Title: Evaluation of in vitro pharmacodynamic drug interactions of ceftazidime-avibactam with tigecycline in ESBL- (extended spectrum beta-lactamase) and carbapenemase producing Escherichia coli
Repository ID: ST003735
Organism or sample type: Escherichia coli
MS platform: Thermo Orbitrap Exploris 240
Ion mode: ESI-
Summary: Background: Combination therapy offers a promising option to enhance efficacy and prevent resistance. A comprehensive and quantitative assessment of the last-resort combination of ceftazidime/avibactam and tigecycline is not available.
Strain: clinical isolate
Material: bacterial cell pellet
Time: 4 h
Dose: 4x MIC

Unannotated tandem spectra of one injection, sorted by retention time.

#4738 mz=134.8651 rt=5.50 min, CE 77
<peaks>
134.866 [100]
42.939 [2]
89.046 [2]
</peaks>

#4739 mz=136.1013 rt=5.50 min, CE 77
<peaks>
136.101 [100]
116.729 [7]
40.309 [7]
104.736 [7]
40.875 [6]
</peaks>

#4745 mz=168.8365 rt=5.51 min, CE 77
<peaks>
168.836 [100]
55.568 [9]
52.018 [8]
47.930 [8]
41.126 [7]
</peaks>

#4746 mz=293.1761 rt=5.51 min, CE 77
<peaks>
221.155 [100]
220.147 [56]
236.106 [55]
192.117 [10]
</peaks>

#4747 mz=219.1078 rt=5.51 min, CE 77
<peaks>
137.105 [100]
59.014 [7]
207.958 [5]
149.017 [5]
</peaks>

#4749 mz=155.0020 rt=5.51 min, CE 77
<peaks>
94.107 [100]
61.080 [96]
</peaks>

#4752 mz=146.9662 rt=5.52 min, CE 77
<peaks>
61.988 [100]
45.994 [4]
</peaks>

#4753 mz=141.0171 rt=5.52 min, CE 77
<peaks>
59.014 [100]
</peaks>

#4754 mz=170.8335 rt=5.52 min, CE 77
<peaks>
170.834 [100]
142.574 [10]
64.978 [9]
167.702 [9]
90.542 [8]
</peaks>

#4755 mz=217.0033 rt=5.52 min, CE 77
<peaks>
59.014 [100]
174.993 [27]
217.004 [8]
</peaks>

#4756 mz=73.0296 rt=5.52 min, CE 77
<peaks>
73.030 [100]
48.340 [5]
</peaks>

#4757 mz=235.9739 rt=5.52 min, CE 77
<peaks>
59.014 [100]
104.706 [9]
197.813 [9]
79.844 [8]
148.641 [7]
71.174 [7]
</peaks>

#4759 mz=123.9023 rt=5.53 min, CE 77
<peaks>
123.902 [100]
45.722 [9]
42.790 [8]
67.587 [7]
41.931 [7]
71.176 [7]
</peaks>

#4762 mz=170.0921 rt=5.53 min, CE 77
<peaks>
153.065 [100]
170.092 [81]
72.009 [60]
109.076 [19]
97.076 [13]
</peaks>

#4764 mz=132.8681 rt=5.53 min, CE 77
<peaks>
132.868 [100]
83.959 [2]
110.010 [2]
87.038 [2]
</peaks>

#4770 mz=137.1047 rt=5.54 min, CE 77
<peaks>
137.105 [100]
90.096 [1]
</peaks>

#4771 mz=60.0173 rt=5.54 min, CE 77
<peaks>
60.017 [100]
</peaks>

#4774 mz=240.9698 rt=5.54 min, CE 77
<peaks>
59.014 [100]
205.845 [7]
159.874 [7]
95.975 [6]
74.033 [6]
186.045 [6]
</peaks>

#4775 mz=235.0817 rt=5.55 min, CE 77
<peaks>
137.105 [100]
59.014 [86]
98.218 [13]
116.864 [13]
168.370 [12]
67.810 [12]
</peaks>

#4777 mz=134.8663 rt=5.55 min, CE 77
<peaks>
134.866 [100]
55.032 [2]
</peaks>

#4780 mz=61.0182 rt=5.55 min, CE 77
<peaks>
61.018 [100]
</peaks>

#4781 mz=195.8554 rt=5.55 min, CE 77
<peaks>
61.988 [100]
</peaks>

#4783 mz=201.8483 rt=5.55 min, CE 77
<peaks>
61.988 [100]
59.014 [93]
60.017 [9]
79.958 [8]
</peaks>

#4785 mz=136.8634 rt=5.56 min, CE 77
<peaks>
136.863 [100]
46.002 [21]
90.096 [16]
88.080 [16]
</peaks>

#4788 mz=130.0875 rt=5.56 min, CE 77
<peaks>
130.088 [100]
82.066 [1]
</peaks>

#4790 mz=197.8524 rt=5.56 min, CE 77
<peaks>
61.988 [100]
45.993 [5]
</peaks>

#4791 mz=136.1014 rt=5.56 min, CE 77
<peaks>
136.101 [100]
57.969 [4]
48.051 [4]
66.844 [4]
80.562 [3]
</peaks>

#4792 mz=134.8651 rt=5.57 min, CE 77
<peaks>
134.866 [100]
44.094 [3]
58.635 [2]
61.605 [2]
110.142 [2]
</peaks>

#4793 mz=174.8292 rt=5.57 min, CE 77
<peaks>
174.829 [100]
63.007 [17]
68.391 [17]
138.426 [17]
82.135 [16]
72.551 [15]
56.512 [15]
64.302 [15]
73.489 [14]
</peaks>

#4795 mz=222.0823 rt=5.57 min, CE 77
<peaks>
61.989 [100]
123.902 [32]
143.917 [7]
95.134 [7]
</peaks>

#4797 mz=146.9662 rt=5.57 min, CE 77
<peaks>
61.988 [100]
45.994 [3]
</peaks>

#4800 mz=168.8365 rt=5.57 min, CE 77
<peaks>
168.837 [100]
73.801 [9]
56.137 [9]
95.899 [9]
47.297 [7]
</peaks>

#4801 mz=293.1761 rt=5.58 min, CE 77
<peaks>
221.155 [100]
236.106 [55]
220.148 [55]
192.115 [8]
</peaks>

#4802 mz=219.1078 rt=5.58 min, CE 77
<peaks>
137.105 [100]
59.014 [5]
116.090 [3]
217.156 [3]
</peaks>

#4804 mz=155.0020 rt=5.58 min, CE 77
<peaks>
83.957 [100]
41.017 [100]
69.094 [98]
</peaks>

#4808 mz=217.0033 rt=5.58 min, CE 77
<peaks>
59.014 [100]
174.993 [29]
217.004 [8]
112.184 [3]
</peaks>

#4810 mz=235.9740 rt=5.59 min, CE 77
<peaks>
59.014 [100]
209.900 [8]
148.152 [7]
</peaks>

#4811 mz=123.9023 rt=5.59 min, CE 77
<peaks>
123.902 [100]
40.377 [8]
114.408 [8]
65.806 [8]
</peaks>

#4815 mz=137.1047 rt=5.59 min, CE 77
<peaks>
137.105 [100]
136.863 [2]
137.077 [1]
137.127 [1]
137.132 [1]
137.069 [1]
137.149 [1]
</peaks>

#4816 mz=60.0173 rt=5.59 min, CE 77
<peaks>
60.017 [100]
</peaks>

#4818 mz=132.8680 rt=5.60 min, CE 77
<peaks>
132.868 [100]
40.036 [2]
90.080 [2]
50.348 [2]
49.142 [2]
101.201 [2]
52.695 [2]
</peaks>

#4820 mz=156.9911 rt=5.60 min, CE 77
<peaks>
59.014 [100]
112.923 [10]
</peaks>

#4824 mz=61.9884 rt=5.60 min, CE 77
<peaks>
61.988 [100]
45.994 [6]
</peaks>

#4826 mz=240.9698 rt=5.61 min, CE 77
<peaks>
59.014 [100]
144.879 [7]
107.331 [7]
</peaks>

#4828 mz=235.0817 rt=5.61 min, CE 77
<peaks>
137.105 [100]
59.014 [86]
66.208 [10]
</peaks>

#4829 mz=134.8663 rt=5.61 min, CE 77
<peaks>
134.866 [100]
94.995 [3]
106.953 [2]
</peaks>

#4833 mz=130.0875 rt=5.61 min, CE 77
<peaks>
130.088 [100]
130.113 [1]
130.128 [1]
</peaks>

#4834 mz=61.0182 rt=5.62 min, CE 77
<peaks>
61.018 [100]
</peaks>

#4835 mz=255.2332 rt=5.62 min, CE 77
<peaks>
255.233 [100]
103.980 [2]
</peaks>

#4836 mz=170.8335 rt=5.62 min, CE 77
<peaks>
170.834 [100]
55.162 [7]
65.503 [6]
94.336 [6]
88.638 [6]
122.953 [6]
42.535 [6]
94.223 [6]
42.856 [6]
</peaks>

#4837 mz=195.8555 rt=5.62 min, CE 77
<peaks>
61.988 [100]
45.994 [5]
110.492 [3]
</peaks>

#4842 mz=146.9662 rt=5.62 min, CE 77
<peaks>
61.988 [100]
45.994 [4]
</peaks>

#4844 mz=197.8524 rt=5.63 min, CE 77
<peaks>
61.988 [100]
45.993 [4]
197.853 [3]
</peaks>

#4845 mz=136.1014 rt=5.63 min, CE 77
<peaks>
136.101 [100]
45.326 [3]
57.531 [3]
60.547 [3]
47.472 [3]
44.300 [2]
85.780 [2]
41.504 [2]
</peaks>

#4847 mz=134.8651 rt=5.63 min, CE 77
<peaks>
134.866 [100]
59.895 [2]
</peaks>

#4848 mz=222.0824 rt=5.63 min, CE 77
<peaks>
61.988 [100]
123.902 [36]
178.186 [5]
</peaks>

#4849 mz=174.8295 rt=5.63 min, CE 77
<peaks>
174.829 [100]
101.553 [18]
141.678 [16]
</peaks>

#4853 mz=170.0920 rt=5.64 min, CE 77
<peaks>
153.065 [100]
170.092 [61]
72.009 [50]
109.076 [16]
92.857 [6]
</peaks>

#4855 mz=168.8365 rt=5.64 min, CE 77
<peaks>
168.836 [100]
51.278 [10]
86.692 [10]
107.924 [9]
85.956 [9]
97.553 [9]
</peaks>

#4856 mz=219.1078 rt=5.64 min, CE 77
<peaks>
137.105 [100]
59.014 [7]
</peaks>

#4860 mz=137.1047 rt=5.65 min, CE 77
<peaks>
137.105 [100]
136.863 [1]
137.132 [1]
137.083 [1]
137.077 [1]
137.149 [1]
137.127 [1]
</peaks>

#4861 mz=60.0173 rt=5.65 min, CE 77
<peaks>
60.017 [100]
</peaks>

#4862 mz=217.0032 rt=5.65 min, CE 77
<peaks>
59.014 [100]
174.993 [31]
217.003 [9]
</peaks>

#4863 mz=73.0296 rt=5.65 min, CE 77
<peaks>
73.030 [100]
68.992 [5]
</peaks>

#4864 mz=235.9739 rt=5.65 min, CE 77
<peaks>
59.014 [100]
192.117 [13]
77.321 [9]
74.244 [7]
</peaks>

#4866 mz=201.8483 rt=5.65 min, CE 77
<peaks>
61.988 [100]
59.014 [81]
60.017 [13]
95.271 [8]
</peaks>

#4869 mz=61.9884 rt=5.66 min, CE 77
<peaks>
61.988 [100]
45.994 [6]
</peaks>

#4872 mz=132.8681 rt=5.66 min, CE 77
<peaks>
132.868 [100]
48.710 [2]
69.675 [2]
44.163 [2]
81.313 [2]
</peaks>

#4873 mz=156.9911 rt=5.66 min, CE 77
<peaks>
59.014 [100]
112.923 [12]
112.056 [9]
</peaks>

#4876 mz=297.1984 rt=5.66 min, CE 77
<peaks>
137.105 [100]
63.918 [5]
</peaks>

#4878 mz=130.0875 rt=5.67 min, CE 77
<peaks>
130.088 [100]
44.998 [1]
</peaks>

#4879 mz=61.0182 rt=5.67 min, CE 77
<peaks>
61.018 [100]
</peaks>

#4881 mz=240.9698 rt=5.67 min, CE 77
<peaks>
59.014 [100]
56.257 [8]
200.739 [7]
50.061 [6]
</peaks>

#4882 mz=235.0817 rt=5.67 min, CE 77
<peaks>
137.105 [100]
59.014 [54]
84.892 [7]
115.128 [6]
</peaks>
